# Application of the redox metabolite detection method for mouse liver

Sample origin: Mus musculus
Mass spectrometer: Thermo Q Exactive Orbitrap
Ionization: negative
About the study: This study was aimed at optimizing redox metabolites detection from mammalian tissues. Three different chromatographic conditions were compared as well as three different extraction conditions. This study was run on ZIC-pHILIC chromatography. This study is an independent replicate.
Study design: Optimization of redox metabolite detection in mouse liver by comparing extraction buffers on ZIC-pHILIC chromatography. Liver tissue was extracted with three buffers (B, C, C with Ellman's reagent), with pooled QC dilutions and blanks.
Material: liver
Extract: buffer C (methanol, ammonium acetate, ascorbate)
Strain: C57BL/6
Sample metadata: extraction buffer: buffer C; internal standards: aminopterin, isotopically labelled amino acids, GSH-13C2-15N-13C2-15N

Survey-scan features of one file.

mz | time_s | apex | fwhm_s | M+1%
351.055 | 481 | 6.6e4 | 14 | -
160.842 | 481 | 6.0e4 | 20 | -
308.067 | 481 | 5.7e4 | 10 | -
162.839 | 481 | 4.4e4 | 18 | -
343.052 | 481 | 3.1e4 | 10 | -
443.070 | 481 | 3.0e4 | 8 | -
158.119 | 481 | 2.8e4 | 11 | -
289.037 | 481 | 2.6e4 | 9 | -
267.073 | 481 | 2.3e4 | 6 | -
187.061 | 481 | 2.3e4 | 23 | -
377.034 | 482 | 2.7e4 | 27 | -
365.054 | 482 | 2.4e4 | 12 | -
245.114 | 483 | 1.7e5 | 12 | 12
309.046 | 483 | 1.7e5 | 12 | 11
98.967 | 483 | 1.4e5 | 21 | -
134.047 | 483 | 1.2e5 | 17 | -
321.044 | 483 | 1.0e5 | 12 | -
173.093 | 483 | 8.7e4 | 15 | -
136.863 | 483 | 8.0e4 | 38 | -
92.928 | 483 | 7.9e4 | 18 | -
94.925 | 483 | 7.0e4 | 15 | -
293.049 | 483 | 6.4e4 | 10 | -
194.986 | 483 | 5.0e4 | 15 | -
222.999 | 483 | 4.8e4 | 14 | -
323.079 | 483 | 4.6e4 | 21 | -
419.091 | 483 | 4.4e4 | 11 | -
228.009 | 483 | 4.4e4 | 9 | -
157.012 | 483 | 3.8e4 | 17 | -
127.040 | 483 | 3.4e4 | 21 | -
382.550 | 483 | 2.7e4 | 5 | -
345.068 | 483 | 2.4e4 | 9 | -
151.076 | 483 | 2.3e4 | 17 | -
334.059 | 483 | 2.2e4 | 6 | -
214.971 | 483 | 2.1e4 | 8 | -
312.908 | 483 | 2.1e4 | 8 | -
323.060 | 484 | 5.9e4 | 8 | -
357.068 | 484 | 4.6e4 | 15 | 12
405.097 | 484 | 3.8e4 | 21 | -
255.822 | 484 | 2.1e4 | 11 | -
281.051 | 484 | 1.2e5 | 12 | -
192.988 | 484 | 1.1e5 | 14 | -
239.004 | 484 | 7.2e4 | 13 | -
135.035 | 484 | 5.3e4 | 12 | -
378.098 | 484 | 4.6e4 | 10 | -
122.033 | 484 | 3.5e4 | 74 | -
304.999 | 484 | 2.4e4 | 7 | -
133.066 | 484 | 2.2e4 | 39 | -
452.119 | 484 | 2.2e4 | 9 | -
257.819 | 484 | 2.2e4 | 18 | -
200.020 | 484 | 2.2e4 | 8 | -
316.981 | 484 | 2.1e4 | 14 | -
238.007 | 484 | 2.1e4 | 8 | -
395.969 | 485 | 2.5e4 | 10 | -
214.996 | 486 | 1.0e5 | 17 | -
226.012 | 486 | 9.9e4 | 28 | -
180.991 | 486 | 7.4e4 | 14 | -
303.002 | 486 | 6.8e4 | 8 | -
229.997 | 486 | 6.0e4 | 21 | -
229.000 | 486 | 3.0e4 | 15 | -
213.143 | 486 | 2.7e4 | 21 | -
131.071 | 486 | 2.4e4 | 38 | -
182.988 | 487 | 3.1e4 | 17 | -
287.039 | 487 | 2.1e4 | 12 | -
267.025 | 489 | 6.9e4 | 12 | -
145.020 | 489 | 6.1e4 | 17 | -
122.025 | 489 | 5.6e4 | 69 | -
145.008 | 489 | 4.7e4 | 11 | -
145.019 | 489 | 4.6e4 | 14 | -
216.993 | 489 | 4.3e4 | 17 | -
155.071 | 489 | 3.4e4 | 185 | -
125.061 | 489 | 2.7e4 | 12 | -
202.084 | 489 | 2.2e4 | 8 | -
142.051 | 489 | 2.0e4 | 15 | -
102.056 | 490 | 9.8e4 | 29 | -
125.900 | 490 | 6.0e4 | 6 | -
315.057 | 490 | 3.1e4 | 14 | -
249.171 | 490 | 2.7e4 | 5 | -
159.103 | 490 | 2.4e4 | 18 | -
123.056 | 490 | 2.2e4 | 8 | -
199.134 | 490 | 2.2e4 | 92 | -
247.047 | 491 | 3.3e4 | 17 | -
179.019 | 492 | 4.4e4 | 14 | -
211.134 | 492 | 2.5e4 | 15 | -
127.897 | 492 | 2.3e4 | 24 | -
141.056 | 492 | 2.3e4 | 60 | -
289.007 | 492 | 2.0e4 | 8 | -
291.036 | 493 | 6.9e4 | 12 | -
97.004 | 493 | 4.3e4 | 17 | -
127.003 | 493 | 2.8e4 | 30 | -
284.983 | 493 | 2.5e4 | 12 | -
163.040 | 493 | 2.2e4 | 6 | -
135.945 | 493 | 2.1e4 | 24 | -
594.063 | 494 | 1.4e5 | 14 | -
144.006 | 495 | 8.8e4 | 23 | -
140.978 | 495 | 4.7e4 | 18 | -
125.900 | 495 | 4.3e4 | 8 | -
139.077 | 495 | 2.5e4 | 27 | -
425.569 | 496 | 7.7e4 | 12 | -
274.130 | 496 | 2.9e4 | 9 | -
438.029 | 496 | 2.8e4 | 9 | -
337.042 | 496 | 9.8e4 | 17 | -
286.038 | 496 | 8.6e4 | 12 | 35
574.086 | 496 | 7.4e4 | 12 | 19
616.047 | 496 | 5.5e4 | 11 | 17
852.151 | 496 | 4.7e4 | 12 | -
199.001 | 496 | 3.6e4 | 15 | -
114.936 | 496 | 3.2e4 | 23 | -
125.061 | 496 | 2.4e4 | 14 | -
166.975 | 496 | 2.4e4 | 14 | -
162.093 | 496 | 2.0e4 | 21 | -
595.066 | 497 | 2.3e4 | 12 | -
152.981 | 498 | 4.3e4 | 15 | -
204.913 | 498 | 3.4e4 | 21 | -
426.071 | 498 | 3.3e4 | 8 | -
182.075 | 498 | 3.3e4 | 15 | -
267.073 | 498 | 2.6e4 | 5 | -
225.186 | 498 | 2.3e4 | 9 | -
294.993 | 498 | 2.0e4 | 17 | -
152.535 | 499 | 8.2e4 | 14 | -
133.087 | 499 | 7.7e4 | 177 | -
370.070 | 499 | 6.7e4 | 12 | -
319.031 | 499 | 6.2e4 | 12 | -
228.932 | 499 | 6.2e4 | 12 | -
154.015 | 499 | 4.0e4 | 38 | -
199.098 | 499 | 3.4e4 | 24 | -
258.921 | 499 | 2.8e4 | 12 | -
218.031 | 501 | 3.1e4 | 41 | -
392.052 | 501 | 2.7e4 | 12 | -
74.025 | 501 | 2.0e4 | 6 | -
394.965 | 502 | 1.6e5 | 3 | -
156.943 | 502 | 6.5e4 | 21 | -
188.939 | 502 | 6.2e4 | 23 | -
162.960 | 502 | 5.7e4 | 18 | -
122.968 | 502 | 5.2e4 | 23 | -
350.083 | 502 | 4.3e4 | 11 | -
203.054 | 502 | 3.8e4 | 14 | -
288.109 | 502 | 2.6e4 | 10 | -
348.058 | 502 | 2.6e4 | 10 | -
272.944 | 502 | 2.5e4 | 6 | -
244.985 | 502 | 2.4e4 | 5 | -
201.113 | 502 | 2.3e4 | 35 | -
184.968 | 502 | 2.2e4 | 15 | -
191.039 | 502 | 2.1e4 | 8 | -
262.907 | 502 | 2.1e4 | 5 | -
365.037 | 504 | 3.0e4 | 15 | -
90.971 | 504 | 1.5e5 | 128 | -
116.929 | 504 | 9.0e4 | 18 | -
236.005 | 504 | 7.9e4 | 15 | -
92.022 | 504 | 5.1e4 | 179 | -
206.950 | 504 | 4.5e4 | 20 | -
194.991 | 504 | 3.7e4 | 18 | -
300.040 | 504 | 3.7e4 | 22 | -
159.543 | 504 | 3.4e4 | 6 | -
130.051 | 504 | 3.1e4 | 18 | -
217.048 | 504 | 3.1e4 | 9 | -
136.974 | 504 | 2.5e4 | 12 | -
232.094 | 504 | 2.1e4 | 10 | -
209.067 | 504 | 2.1e4 | 9 | -
166.066 | 504 | 2.0e4 | 8 | -
342.074 | 505 | 5.5e4 | 10 | -
125.900 | 505 | 4.3e4 | 6 | -
239.140 | 505 | 4.2e4 | 24 | -
100.040 | 505 | 3.3e4 | 92 | -
223.134 | 505 | 2.8e4 | 15 | -
126.020 | 505 | 2.7e4 | 6 | -
328.925 | 505 | 2.4e4 | 6 | -
162.041 | 505 | 2.1e4 | 11 | -
347.026 | 507 | 1.5e5 | 15 | 16
376.137 | 507 | 1.4e5 | 13 | 20
83.014 | 507 | 1.2e5 | 5 | -
174.013 | 507 | 6.7e4 | 18 | -
397.116 | 507 | 4.7e4 | 9 | 21
222.915 | 507 | 3.8e4 | 19 | -
305.051 | 507 | 3.8e4 | 13 | -
364.055 | 507 | 2.7e4 | 7 | -
213.002 | 507 | 2.4e4 | 12 | -
132.067 | 508 | 3.3e4 | 12 | -
144.002 | 508 | 2.9e4 | 17 | -
294.135 | 508 | 2.8e4 | 21 | -
124.988 | 508 | 2.5e4 | 12 | -
207.012 | 508 | 2.3e4 | 12 | -
180.989 | 508 | 2.3e4 | 11 | -
161.057 | 508 | 2.3e4 | 14 | -
163.113 | 508 | 2.1e4 | 11 | -
353.073 | 510 | 1.6e5 | 23 | 20
75.009 | 510 | 1.4e5 | 11 | -
369.121 | 510 | 9.2e4 | 8 | -
151.026 | 510 | 8.7e4 | 6 | -
279.039 | 510 | 6.8e4 | 4 | -
267.073 | 510 | 5.7e4 | 5 | -
160.062 | 510 | 3.7e4 | 44 | -
239.115 | 510 | 3.3e4 | 11 | -
247.063 | 510 | 3.1e4 | 11 | -
140.984 | 510 | 2.7e4 | 8 | -
243.062 | 510 | 2.5e4 | 3 | -
170.082 | 510 | 2.4e4 | 8 | -
140.035 | 510 | 2.2e4 | 9 | -
306.985 | 510 | 2.1e4 | 9 | -
242.052 | 511 | 1.6e5 | 11 | -
83.014 | 511 | 1.3e5 | 5 | -
